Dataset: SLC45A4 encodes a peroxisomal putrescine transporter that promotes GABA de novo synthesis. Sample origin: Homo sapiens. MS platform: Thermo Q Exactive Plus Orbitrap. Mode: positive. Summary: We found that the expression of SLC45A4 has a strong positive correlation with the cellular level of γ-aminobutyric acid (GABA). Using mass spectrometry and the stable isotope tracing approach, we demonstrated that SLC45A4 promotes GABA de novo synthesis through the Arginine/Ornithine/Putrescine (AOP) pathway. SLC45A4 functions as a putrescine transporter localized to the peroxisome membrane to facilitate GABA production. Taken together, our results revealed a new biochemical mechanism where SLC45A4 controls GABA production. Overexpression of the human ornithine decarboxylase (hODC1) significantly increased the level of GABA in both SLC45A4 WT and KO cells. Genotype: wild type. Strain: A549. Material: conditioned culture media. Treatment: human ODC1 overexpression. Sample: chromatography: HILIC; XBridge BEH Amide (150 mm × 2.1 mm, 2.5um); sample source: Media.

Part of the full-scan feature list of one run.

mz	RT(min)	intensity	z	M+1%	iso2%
121.040	5.90	6.1e4	-	-	-
146.118	5.90	5.7e4	-	-	-
237.144	5.90	5.7e4	-	-	-
797.220	5.90	5.7e4	-	-	-
256.133	5.90	5.5e4	-	-	-
134.118	5.90	4.8e4	-	-	-
268.175	5.90	4.7e4	-	-	-
775.240	5.90	1.6e5	-	-	-
402.233	5.90	6.4e4	-	-	-
592.390	5.90	5.1e4	-	-	-
146.109	5.90	4.7e4	-	-	-
147.162	5.91	1.9e5	-	-	-
89.116	5.91	8.8e4	-	-	-
78.119	5.91	7.2e4	-	-	-
205.143	5.91	5.8e4	-	-	-
204.994	5.91	5.7e4	-	-	-
182.102	5.91	5.6e4	-	-	-
117.030	5.91	5.0e4	-	-	-
209.138	5.91	5.0e4	-	-	-
230.140	5.91	5.0e4	-	-	-
210.097	5.91	4.7e4	-	-	-
380.254	5.91	4.1e4	-	-	-
153.209	5.91	1.3e5	-	-	-
275.047	5.91	8.0e4	-	-	-
98.072	5.91	7.0e4	-	-	-
99.091	5.91	5.6e4	-	-	-
161.165	5.91	5.1e4	-	-	-
150.113	5.91	4.6e4	-	-	-
715.303	5.92	2.2e5	1	32	-
738.288	5.92	1.2e5	-	-	-
754.258	5.92	1.2e5	1	53	-
237.091	5.92	1.1e5	-	-	-
284.163	5.92	1.1e5	-	-	-
269.018	5.92	9.6e4	-	-	-
350.149	5.92	9.2e4	-	-	-
496.178	5.92	8.2e4	-	-	-
118.150	5.92	6.5e4	-	-	-
281.064	5.92	6.0e4	-	-	-
316.196	5.92	5.2e4	-	-	-
539.140	5.92	4.5e4	-	-	-
